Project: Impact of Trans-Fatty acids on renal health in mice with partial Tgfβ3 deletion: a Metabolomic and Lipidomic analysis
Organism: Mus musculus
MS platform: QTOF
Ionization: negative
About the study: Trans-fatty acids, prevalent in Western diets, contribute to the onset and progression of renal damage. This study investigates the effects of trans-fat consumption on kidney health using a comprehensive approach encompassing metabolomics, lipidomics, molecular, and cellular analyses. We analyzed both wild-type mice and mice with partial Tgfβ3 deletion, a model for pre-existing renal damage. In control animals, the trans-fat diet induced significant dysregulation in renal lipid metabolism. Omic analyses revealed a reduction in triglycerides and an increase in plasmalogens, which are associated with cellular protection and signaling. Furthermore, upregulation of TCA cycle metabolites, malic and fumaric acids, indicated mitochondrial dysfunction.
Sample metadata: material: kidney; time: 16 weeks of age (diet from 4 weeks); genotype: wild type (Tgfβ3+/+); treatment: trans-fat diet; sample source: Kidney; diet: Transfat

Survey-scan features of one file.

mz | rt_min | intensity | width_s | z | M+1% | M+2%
983.462 | 12.42 | 2.2e3 | 36 | 1 | 45 | -
664.430 | 12.42 | 1.3e3 | 21 | - | - | -
606.039 | 12.44 | 3.7e3 | 242 | - | - | -
754.077 | 12.44 | 3.1e3 | 249 | - | - | -
906.536 | 12.44 | 2.0e3 | 25 | 1 | 53 | -
1019.513 | 12.44 | 1.9e3 | 32 | - | - | -
756.076 | 12.44 | 1.7e3 | 248 | - | - | -
891.495 | 12.44 | 1.2e3 | 33 | - | - | -
929.531 | 12.44 | 1.2e3 | 28 | - | - | -
876.506 | 12.44 | 9.3e2 | 27 | - | - | -
1450.134 | 12.45 | 2.4e3 | 18 | 1 | 94 | 43
861.544 | 12.45 | 2.3e3 | 23 | - | - | -
842.497 | 12.45 | 2.1e3 | 29 | - | - | -
1028.461 | 12.45 | 1.8e3 | 30 | 1 | 97 | 55
848.493 | 12.45 | 1.7e3 | 17 | - | - | -
863.538 | 12.45 | 1.6e3 | 20 | - | - | -
600.521 | 12.45 | 1.3e3 | 12 | - | - | -
889.496 | 12.45 | 1.3e3 | 28 | - | - | -
899.498 | 12.45 | 1.1e3 | 30 | - | - | -
846.484 | 12.45 | 9.1e2 | 32 | - | - | -
960.476 | 12.47 | 3.7e3 | 29 | 1 | 79 | 37
738.537 | 12.47 | 3.2e3 | 31 | - | - | -
963.483 | 12.47 | 1.7e3 | 23 | 1 | 51 | 58
832.518 | 12.47 | 1.2e3 | 17 | - | - | -
791.589 | 12.47 | 1.1e3 | 24 | - | - | -
898.491 | 12.47 | 1.1e3 | 16 | - | - | -
225.006 | 12.47 | 1.0e3 | 74 | - | - | -
905.518 | 12.47 | 9.7e2 | 28 | - | - | -
982.457 | 12.49 | 2.0e3 | 37 | - | - | -
829.500 | 12.49 | 1.7e3 | 35 | 1 | 60 | -
890.490 | 12.49 | 1.6e3 | 29 | - | - | -
1051.449 | 12.49 | 1.4e3 | 27 | - | - | -
910.478 | 12.49 | 1.4e3 | 31 | 1 | 71 | -
1050.443 | 12.49 | 1.0e3 | 43 | - | - | -
845.521 | 12.49 | 9.4e2 | 22 | - | - | -
376.928 | 12.49 | 9.4e2 | 11 | - | - | -
945.510 | 12.50 | 3.4e3 | 27 | - | - | -
1013.497 | 12.50 | 1.8e3 | 32 | - | - | -
667.412 | 12.50 | 1.1e3 | 11 | 1 | 55 | -
568.494 | 12.52 | 3.3e3 | 12 | 1 | 36 | -
952.529 | 12.52 | 2.1e3 | 31 | - | - | -
897.493 | 12.52 | 2.1e3 | 29 | - | - | -
864.535 | 12.52 | 1.0e3 | 14 | - | - | -
1045.436 | 12.52 | 9.2e2 | 28 | - | - | -
844.518 | 12.54 | 2.5e3 | 27 | - | - | -
888.494 | 12.54 | 1.2e3 | 28 | - | - | -
144.992 | 12.55 | 9.2e2 | 15 | - | - | -
743.487 | 12.57 | 2.5e3 | 43 | 1 | 53 | -
598.503 | 12.57 | 1.5e3 | 10 | - | - | -
829.096 | 12.59 | 3.3e3 | 219 | - | - | -
822.538 | 12.67 | 3.5e3 | 20 | 1 | 53 | -
533.022 | 12.69 | 2.2e3 | 238 | - | - | -
607.040 | 12.69 | 2.1e3 | 240 | - | - | -
681.059 | 12.69 | 2.0e3 | 244 | - | - | -
608.039 | 12.69 | 1.6e3 | 230 | - | - | -
725.121 | 12.69 | 9.5e2 | 48 | - | - | -
311.962 | 12.72 | 1.2e3 | 65 | - | - | -
156.996 | 12.74 | 2.2e3 | 117 | - | - | -
875.148 | 12.75 | 1.2e3 | 105 | - | - | -
890.118 | 12.75 | 1.1e3 | 101 | - | - | -
828.480 | 12.75 | 1.1e3 | 29 | - | - | -
805.517 | 12.77 | 1.2e3 | 11 | - | - | -
814.106 | 12.77 | 1.1e3 | 248 | - | - | -
220.976 | 12.79 | 3.9e3 | 251 | - | - | -
94.918 | 12.79 | 9.9e2 | 28 | - | - | -
740.087 | 12.79 | 9.3e2 | 123 | - | - | -
752.535 | 12.82 | 1.7e3 | 32 | - | - | -
352.862 | 12.82 | 1.5e3 | 16 | - | - | -
949.504 | 12.84 | 2.5e3 | 19 | 1 | 50 | -
804.480 | 12.84 | 2.1e3 | 26 | 1 | 49 | -
199.900 | 12.84 | 2.1e3 | 183 | - | - | -
98.939 | 12.84 | 1.3e3 | 185 | - | - | -
221.975 | 12.84 | 9.4e2 | 24 | - | - | -
865.522 | 12.85 | 1.8e3 | 17 | 1 | 51 | -
999.034 | 12.85 | 1.1e3 | 12 | - | - | -
770.506 | 12.89 | 3.7e3 | 27 | - | - | -
818.516 | 12.89 | 1.4e3 | 37 | - | - | -
874.146 | 12.90 | 1.3e3 | 126 | - | - | -
68.996 | 12.90 | 1.2e3 | 89 | - | - | -
916.530 | 12.92 | 2.1e3 | 29 | - | - | -
901.508 | 12.92 | 1.9e3 | 23 | 1 | 50 | -
742.485 | 12.92 | 1.1e3 | 24 | - | - | -
999.530 | 12.92 | 9.1e2 | 18 | 2 | 107 | -
977.022 | 12.94 | 1.5e3 | 15 | 1 | 72 | -
176.950 | 12.95 | 1.1e3 | 68 | - | - | -
926.509 | 12.97 | 3.1e3 | 16 | - | - | -
836.540 | 12.97 | 1.5e3 | 28 | 1 | 59 | -
993.490 | 12.99 | 1.4e3 | 21 | 1 | 75 | 41
977.513 | 12.99 | 1.4e3 | 15 | 2 | 76 | -
935.594 | 13.00 | 1.2e3 | 24 | 1 | 64 | -
988.466 | 13.00 | 9.1e2 | 12 | - | - | -
956.437 | 13.02 | 1.1e3 | 18 | - | - | -
248.965 | 13.02 | 1.1e3 | 8 | - | - | -
164.895 | 13.02 | 1.0e3 | 303 | - | - | -
957.443 | 13.04 | 1.4e3 | 20 | - | - | -
960.487 | 13.04 | 1.2e3 | 9 | - | - | -
927.509 | 13.04 | 1.1e3 | 21 | - | - | -
1002.441 | 13.04 | 9.1e2 | 15 | 1 | 67 | -
352.860 | 13.05 | 1.8e3 | 4 | - | - | -
917.533 | 13.05 | 1.3e3 | 33 | - | - | -
368.006 | 13.05 | 9.4e2 | 15 | - | - | -
780.482 | 13.07 | 1.2e3 | 35 | - | - | -
873.158 | 13.07 | 1.2e3 | 77 | - | - | -
832.547 | 13.09 | 3.1e3 | 37 | - | - | -
893.086 | 13.09 | 1.6e3 | 87 | - | - | -
376.949 | 13.09 | 9.6e2 | 42 | - | - | -
255.941 | 13.09 | 9.3e2 | 33 | - | - | -
813.546 | 13.10 | 9.5e2 | 26 | - | - | -
381.233 | 13.10 | 9.4e2 | 23 | - | - | -
694.481 | 13.12 | 2.5e3 | 16 | 1 | 39 | -
180.918 | 13.12 | 1.2e3 | 72 | - | - | -
420.845 | 13.12 | 1.0e3 | 38 | - | - | -
810.514 | 13.14 | 1.9e3 | 11 | 1 | 61 | -
180.899 | 13.14 | 1.0e3 | 34 | - | - | -
460.002 | 13.15 | 1.8e3 | 237 | - | - | -
768.500 | 13.15 | 1.7e3 | 36 | - | - | -
868.534 | 13.17 | 3.4e3 | 53 | - | - | -
310.965 | 13.17 | 2.0e3 | 225 | - | - | -
225.006 | 13.17 | 1.1e3 | 46 | - | - | -
117.931 | 13.19 | 1.3e3 | 79 | - | - | -
86.954 | 13.19 | 9.9e2 | 10 | - | - | -
672.027 | 13.19 | 9.5e2 | 58 | - | - | -
806.541 | 13.20 | 2.2e3 | 16 | - | - | -
889.123 | 13.20 | 1.2e3 | 106 | - | - | -
310.931 | 13.20 | 9.2e2 | 57 | - | - | -
892.086 | 13.22 | 2.3e3 | 87 | - | - | -
812.540 | 13.22 | 1.2e3 | 35 | - | - | -
755.077 | 13.24 | 2.4e3 | 90 | - | - | -
894.083 | 13.24 | 2.0e3 | 73 | 1 | 69 | -
854.495 | 13.25 | 3.2e3 | 24 | 1 | 58 | 22
352.859 | 13.25 | 1.7e3 | 30 | - | - | -
877.547 | 13.25 | 1.7e3 | 17 | - | - | -
932.438 | 13.27 | 9.8e2 | 18 | - | - | -
150.963 | 13.27 | 9.2e2 | 12 | - | - | -
841.565 | 13.29 | 1.9e3 | 17 | 1 | 74 | -
173.871 | 13.29 | 9.4e2 | 56 | - | - | -
160.842 | 13.29 | 9.2e2 | 43 | - | - | -
751.585 | 13.30 | 2.8e3 | 18 | - | - | -
689.495 | 13.30 | 2.3e3 | 26 | - | - | -
473.400 | 13.30 | 1.3e3 | 47 | - | - | -
158.893 | 13.30 | 9.7e2 | 63 | - | - | -
942.546 | 13.32 | 2.4e3 | 25 | 1 | 72 | 27
207.976 | 13.32 | 1.0e3 | 26 | - | - | -
952.104 | 13.32 | 9.3e2 | 64 | - | - | -
818.558 | 13.34 | 1.1e3 | 14 | - | - | -
962.133 | 13.34 | 1.1e3 | 73 | 1 | 77 | -
129.936 | 13.34 | 1.0e3 | 8 | - | - | -
196.970 | 13.35 | 9.9e2 | 74 | - | - | -
906.110 | 13.37 | 1.1e3 | 92 | - | - | -
869.535 | 13.39 | 3.8e3 | 21 | - | - | -
236.952 | 13.39 | 1.2e3 | 58 | - | - | -
749.414 | 13.42 | 1.9e3 | 13 | 1 | 48 | -
626.474 | 13.42 | 1.8e3 | 12 | 1 | 52 | -
797.533 | 13.42 | 1.4e3 | 33 | - | - | -
829.494 | 13.42 | 1.3e3 | 11 | - | - | -
756.476 | 13.42 | 1.1e3 | 21 | - | - | -
61.989 | 13.42 | 1.0e3 | 11 | - | - | -
661.370 | 13.44 | 3.1e3 | 13 | 1 | 38 | 75
679.432 | 13.44 | 2.6e3 | 13 | 1 | 48 | -
765.520 | 13.44 | 2.2e3 | 16 | - | - | -
895.593 | 13.44 | 1.5e3 | 19 | 1 | 60 | -
677.432 | 13.44 | 1.2e3 | 12 | - | - | -
755.464 | 13.44 | 1.1e3 | 8 | - | - | -
669.404 | 13.44 | 1.0e3 | 10 | - | - | -
793.507 | 13.45 | 3.3e3 | 21 | 1 | 54 | -
784.549 | 13.45 | 2.5e3 | 24 | 1 | 43 | -
877.516 | 13.45 | 1.5e3 | 14 | - | - | -
682.501 | 13.45 | 1.2e3 | 11 | - | - | -
904.112 | 13.47 | 3.4e3 | 121 | - | - | -
130.943 | 13.47 | 1.2e3 | 143 | - | - | -
386.982 | 13.47 | 9.6e2 | 6 | - | - | -
128.933 | 13.49 | 1.1e3 | 43 | - | - | -
793.604 | 13.49 | 9.8e2 | 15 | - | - | -
201.896 | 13.49 | 9.6e2 | 133 | - | - | -
830.576 | 13.49 | 9.1e2 | 7 | - | - | -
913.521 | 13.50 | 1.9e3 | 19 | - | - | -
832.502 | 13.50 | 1.5e3 | 19 | - | - | -
221.975 | 13.50 | 1.0e3 | 25 | - | - | -
165.939 | 13.52 | 2.1e3 | 95 | - | - | -
176.951 | 13.52 | 1.1e3 | 15 | - | - | -
1035.462 | 13.54 | 1.1e3 | 29 | - | - | -
922.482 | 13.55 | 2.3e3 | 32 | - | - | -
905.112 | 13.55 | 1.9e3 | 95 | - | - | -
813.492 | 13.55 | 1.7e3 | 22 | 1 | 53 | -
791.588 | 13.55 | 1.3e3 | 12 | 1 | 55 | -
1112.730 | 13.55 | 1.2e3 | 9 | 1 | 69 | -
218.868 | 13.55 | 9.7e2 | 7 | - | - | -
912.518 | 13.57 | 3.6e3 | 21 | - | - | -
927.517 | 13.57 | 1.5e3 | 17 | 1 | 59 | -
990.466 | 13.57 | 1.1e3 | 23 | 1 | 64 | 62
829.508 | 13.57 | 1.1e3 | 5 | - | - | -
243.889 | 13.57 | 9.6e2 | 13 | - | - | -
953.500 | 13.59 | 1.9e3 | 29 | 1 | 72 | -
832.530 | 13.59 | 1.8e3 | 9 | - | - | -
906.501 | 13.59 | 1.5e3 | 20 | - | - | -
862.546 | 13.59 | 1.1e3 | 16 | - | - | -
151.923 | 13.59 | 9.5e2 | 30 | - | - | -
717.524 | 13.60 | 2.3e3 | 31 | 1 | 38 | -
163.923 | 13.60 | 2.0e3 | 97 | - | - | -
924.483 | 13.60 | 1.3e3 | 29 | - | - | -
990.029 | 13.62 | 3.0e3 | 16 | 2 | 122 | -
1013.032 | 13.62 | 1.2e3 | 16 | 2 | 175 | -
838.562 | 13.62 | 1.0e3 | 30 | - | - | -
903.114 | 13.64 | 4.1e3 | 120 | - | - | -
253.919 | 13.65 | 2.2e3 | 144 | - | - | -
981.514 | 13.65 | 2.0e3 | 45 | - | - | -
196.969 | 13.65 | 9.2e2 | 11 | - | - | -
822.539 | 13.67 | 2.5e3 | 20 | 1 | 30 | -
832.514 | 13.67 | 1.8e3 | 6 | - | - | -
1054.520 | 13.67 | 1.8e3 | 13 | 1 | 72 | -
1019.504 | 13.67 | 1.6e3 | 17 | 1 | 61 | 38
892.469 | 13.67 | 1.4e3 | 19 | 1 | 68 | -
976.425 | 13.67 | 1.2e3 | 34 | - | - | -
1051.442 | 13.67 | 9.5e2 | 17 | - | - | -
1027.508 | 13.69 | 3.5e3 | 15 | 1 | 63 | -
840.531 | 13.69 | 3.3e3 | 15 | 1 | 55 | -
908.435 | 13.69 | 2.8e3 | 13 | 1 | 50 | 44
854.573 | 13.69 | 2.7e3 | 12 | - | - | -
907.431 | 13.69 | 2.7e3 | 13 | - | - | -
898.484 | 13.69 | 2.6e3 | 44 | 1 | 60 | -
983.458 | 13.69 | 1.5e3 | 24 | - | - | -
923.485 | 13.69 | 1.5e3 | 32 | - | - | -
936.514 | 13.69 | 1.2e3 | 54 | - | - | -
921.555 | 13.69 | 1.1e3 | 21 | - | - | -
966.471 | 13.69 | 1.1e3 | 38 | 1 | 88 | -
108.989 | 13.69 | 1.1e3 | 76 | - | - | -
1109.471 | 13.69 | 1.1e3 | 36 | 1 | 72 | -
975.419 | 13.69 | 9.2e2 | 10 | - | - | -
980.511 | 13.70 | 3.5e3 | 41 | - | - | -
996.490 | 13.70 | 2.9e3 | 15 | 1 | 57 | 67
1048.497 | 13.70 | 1.4e3 | 27 | 1 | 65 | -
910.515 | 13.70 | 1.0e3 | 21 | - | - | -
902.545 | 13.72 | 4.2e3 | 36 | 1 | 54 | 20
1064.477 | 13.72 | 1.5e3 | 18 | 1 | 59 | 72
982.453 | 13.72 | 1.2e3 | 27 | - | - | -
1028.450 | 13.72 | 1.0e3 | 22 | - | - | -
123.005 | 13.74 | 1.2e3 | 150 | - | - | -
1014.506 | 13.74 | 1.0e3 | 32 | - | - | -
970.527 | 13.74 | 9.6e2 | 38 | - | - | -
999.506 | 13.75 | 1.3e3 | 44 | - | - | -
781.953 | 13.75 | 9.4e2 | 25 | - | - | -
850.485 | 13.77 | 1.2e3 | 24 | - | - | -
794.528 | 13.79 | 1.3e3 | 37 | - | - | -
855.531 | 13.79 | 1.1e3 | 30 | - | - | -
1000.501 | 13.80 | 1.5e3 | 20 | - | - | -
74.991 | 13.80 | 9.9e2 | 50 | - | - | -
737.552 | 13.82 | 1.2e3 | 33 | - | - | -
859.433 | 13.82 | 9.5e2 | 10 | - | - | -
948.491 | 13.84 | 2.6e3 | 38 | - | - | -
942.469 | 13.84 | 1.3e3 | 32 | - | - | -
743.539 | 13.85 | 3.6e3 | 51 | - | - | -
303.233 | 13.85 | 1.8e3 | 17 | - | - | -
901.483 | 13.85 | 9.7e2 | 28 | - | - | -
888.510 | 13.85 | 9.7e2 | 32 | - | - | -
1014.492 | 13.85 | 9.5e2 | 18 | - | - | -
888.437 | 13.85 | 9.5e2 | 19 | 1 | 59 | -
973.494 | 13.87 | 1.7e3 | 33 | - | - | -
838.433 | 13.87 | 1.6e3 | 18 | 1 | 57 | -
868.465 | 13.89 | 2.0e3 | 21 | 1 | 87 | 45
836.480 | 13.89 | 1.8e3 | 19 | - | - | -
952.423 | 13.89 | 1.7e3 | 24 | - | - | -
817.536 | 13.89 | 1.6e3 | 29 | - | - | -
887.522 | 13.89 | 1.3e3 | 13 | - | - | -
255.233 | 13.89 | 1.1e3 | 54 | - | - | -
736.549 | 13.90 | 2.5e3 | 34 | - | - | -
872.480 | 13.90 | 1.6e3 | 22 | 1 | 54 | -
852.488 | 13.90 | 1.1e3 | 16 | - | - | -
873.550 | 13.90 | 1.0e3 | 31 | - | - | -
951.419 | 13.92 | 1.6e3 | 23 | - | - | -
925.442 | 13.92 | 1.4e3 | 23 | - | - | -
1000.942 | 13.92 | 1.3e3 | 273 | - | - | -
1000.529 | 13.94 | 2.5e3 | 12 | - | - | -
940.537 | 13.94 | 1.7e3 | 33 | 1 | 53 | -
887.441 | 13.94 | 1.0e3 | 17 | - | - | -
878.529 | 13.95 | 2.5e3 | 19 | - | - | -
949.493 | 13.95 | 1.2e3 | 40 | - | - | -
932.513 | 13.97 | 1.8e3 | 37 | 1 | 51 | -
1000.040 | 13.97 | 1.6e3 | 14 | 1 | 51 | -
818.538 | 13.97 | 1.5e3 | 64 | - | - | -
1024.503 | 13.97 | 1.2e3 | 43 | - | - | -
1008.529 | 13.97 | 9.5e2 | 31 | - | - | -
816.533 | 13.99 | 2.8e3 | 31 | - | - | -
937.608 | 13.99 | 1.9e3 | 15 | 1 | 70 | -
832.555 | 13.99 | 1.7e3 | 19 | 1 | 62 | -
1030.518 | 13.99 | 1.6e3 | 34 | 1 | 71 | -
758.498 | 14.00 | 3.3e3 | 32 | - | - | -
696.496 | 14.02 | 2.2e3 | 36 | 1 | 47 | -
1023.046 | 14.02 | 9.7e2 | 11 | 2 | 103 | -
972.491 | 14.04 | 2.6e3 | 30 | - | - | -
805.482 | 14.04 | 1.3e3 | 25 | - | - | -
1040.479 | 14.04 | 1.2e3 | 35 | 1 | 77 | 76
957.517 | 14.04 | 1.2e3 | 45 | - | - | -
775.543 | 14.04 | 1.1e3 | 32 | - | - | -
1025.506 | 14.04 | 9.2e2 | 39 | - | - | -
878.585 | 14.05 | 2.7e3 | 27 | - | - | -
683.442 | 14.05 | 1.7e3 | 14 | - | - | -
879.532 | 14.05 | 1.4e3 | 20 | - | - | -
1016.479 | 14.05 | 1.2e3 | 39 | 1 | 87 | -
943.475 | 14.05 | 9.8e2 | 28 | - | - | -
370.003 | 14.05 | 9.7e2 | 24 | - | - | -
225.007 | 14.07 | 1.5e3 | 118 | - | - | -
1003.511 | 14.09 | 3.2e3 | 30 | 1 | 65 | -
804.479 | 14.09 | 2.6e3 | 22 | - | - | -
963.536 | 14.09 | 2.6e3 | 30 | - | - | -
974.493 | 14.09 | 1.7e3 | 36 | 1 | 82 | -
759.501 | 14.09 | 1.7e3 | 32 | - | - | -
989.510 | 14.09 | 1.2e3 | 31 | - | - | -
1085.472 | 14.09 | 1.0e3 | 31 | 1 | 90 | -
812.522 | 14.09 | 9.8e2 | 12 | - | - | -
938.533 | 14.10 | 4.2e3 | 34 | 1 | 51 | -
965.529 | 14.10 | 1.2e3 | 38 | - | - | -
209.928 | 14.10 | 1.1e3 | 24 | - | - | -
921.612 | 14.12 | 2.1e3 | 17 | 1 | 58 | -
910.615 | 14.12 | 1.1e3 | 18 | - | - | -
352.858 | 14.12 | 1.1e3 | 32 | - | - | -
900.574 | 14.14 | 2.3e3 | 19 | 1 | 64 | -
819.541 | 14.14 | 2.0e3 | 38 | - | - | -
911.531 | 14.14 | 1.5e3 | 20 | - | - | -
373.956 | 14.14 | 1.2e3 | 19 | - | - | -
607.039 | 14.14 | 1.1e3 | 31 | 1 | 59 | -
1001.510 | 14.14 | 1.0e3 | 46 | - | - | -
733.545 | 14.14 | 9.1e2 | 10 | - | - | -
838.502 | 14.15 | 3.7e3 | 20 | 1 | 55 | -
979.508 | 14.15 | 3.0e3 | 36 | - | - | -
837.563 | 14.15 | 2.1e3 | 36 | - | - | -
1036.551 | 14.15 | 9.9e2 | 10 | - | - | -
915.440 | 14.15 | 9.2e2 | 12 | - | - | -
950.491 | 14.17 | 1.4e3 | 43 | - | - | -
125.873 | 14.19 | 2.2e3 | 20 | - | - | -
1013.050 | 14.19 | 1.6e3 | 11 | 2 | 148 | -
1006.520 | 14.19 | 1.5e3 | 42 | 1 | 86 | -
906.490 | 14.19 | 1.2e3 | 19 | - | - | -
900.949 | 14.19 | 1.0e3 | 202 | - | - | -
210.950 | 14.19 | 9.8e2 | 24 | - | - | -
236.952 | 14.19 | 9.3e2 | 69 | - | - | -
609.529 | 14.20 | 2.0e3 | 16 | - | - | -
798.562 | 14.20 | 1.6e3 | 15 | 1 | 65 | -
310.964 | 14.20 | 1.1e3 | 31 | - | - | -
944.561 | 14.22 | 2.6e3 | 30 | - | - | -
281.007 | 14.22 | 1.4e3 | 26 | - | - | -
933.447 | 14.24 | 2.5e3 | 16 | - | - | -
707.443 | 14.24 | 1.5e3 | 21 | - | - | -
918.471 | 14.24 | 1.2e3 | 27 | 1 | 92 | -
1023.499 | 14.24 | 9.6e2 | 30 | - | - | -
934.451 | 14.25 | 3.2e3 | 14 | 1 | 51 | 43
1002.440 | 14.25 | 1.1e3 | 15 | 1 | 66 | -
945.564 | 14.27 | 1.5e3 | 29 | - | - | -
928.558 | 14.27 | 1.1e3 | 22 | - | - | -
715.573 | 14.27 | 1.1e3 | 10 | - | - | -
966.511 | 14.27 | 1.0e3 | 17 | - | - | -
941.526 | 14.27 | 9.8e2 | 7 | - | - | -
992.480 | 14.29 | 1.6e3 | 33 | - | - | -
994.484 | 14.29 | 1.1e3 | 31 | - | - | -
966.491 | 14.29 | 1.0e3 | 25 | - | - | -
904.533 | 14.29 | 1.0e3 | 9 | - | - | -
888.451 | 14.29 | 9.8e2 | 27 | - | - | -
915.536 | 14.30 | 2.6e3 | 29 | 1 | 45 | -
910.525 | 14.30 | 1.0e3 | 22 | - | - | -
892.537 | 14.32 | 1.1e3 | 30 | - | - | -
977.505 | 14.32 | 9.6e2 | 52 | - | - | -
993.484 | 14.34 | 1.2e3 | 21 | - | - | -
1037.478 | 14.34 | 1.1e3 | 50 | 1 | 60 | -
673.500 | 14.34 | 1.0e3 | 26 | - | - | -
955.509 | 14.35 | 3.7e3 | 30 | 1 | 60 | -
877.500 | 14.35 | 1.1e3 | 22 | - | - | -
850.493 | 14.37 | 1.4e3 | 27 | - | - | -
887.456 | 14.37 | 9.1e2 | 23 | - | - | -
672.497 | 14.40 | 2.4e3 | 25 | - | - | -
1498.087 | 14.40 | 1.2e3 | 19 | 1 | 88 | 48
876.498 | 14.42 | 2.0e3 | 32 | - | - | -
941.478 | 14.42 | 1.4e3 | 22 | - | - | -
789.626 | 14.42 | 1.2e3 | 8 | - | - | -
854.501 | 14.42 | 9.8e2 | 24 | - | - | -
926.496 | 14.44 | 2.7e3 | 31 | - | - | -
851.494 | 14.44 | 1.0e3 | 23 | - | - | -
781.953 | 14.44 | 9.3e2 | 111 | - | - | -
888.538 | 14.44 | 9.1e2 | 20 | - | - | -
834.627 | 14.45 | 1.6e3 | 12 | - | - | -
965.546 | 14.45 | 1.0e3 | 23 | - | - | -
281.249 | 14.45 | 9.7e2 | 29 | - | - | -
898.500 | 14.47 | 2.8e3 | 26 | 1 | 59 | -
912.522 | 14.47 | 2.5e3 | 22 | - | - | -
886.451 | 14.47 | 2.0e3 | 24 | - | - | -
895.475 | 14.49 | 3.0e3 | 26 | 1 | 57 | -
795.543 | 14.49 | 1.7e3 | 73 | - | - | -
878.504 | 14.49 | 1.6e3 | 27 | 1 | 72 | -
952.465 | 14.49 | 1.4e3 | 22 | - | - | -
1024.931 | 14.49 | 1.1e3 | 245 | - | - | -
916.449 | 14.49 | 1.1e3 | 46 | 1 | 63 | -
848.487 | 14.49 | 9.9e2 | 27 | - | - | -
299.027 | 14.50 | 2.1e3 | 118 | 1 | 32 | -
976.500 | 14.50 | 1.6e3 | 62 | - | - | -
914.452 | 14.50 | 1.6e3 | 31 | - | - | -
962.468 | 14.50 | 1.6e3 | 29 | 1 | 73 | -
1023.437 | 14.50 | 9.7e2 | 26 | - | - | -
903.519 | 14.50 | 9.2e2 | 14 | - | - | -
862.499 | 14.52 | 2.7e3 | 31 | 1 | 57 | 54
864.448 | 14.52 | 2.3e3 | 25 | 1 | 59 | -
927.496 | 14.52 | 2.3e3 | 29 | 1 | 56 | -
942.479 | 14.52 | 1.1e3 | 21 | - | - | -
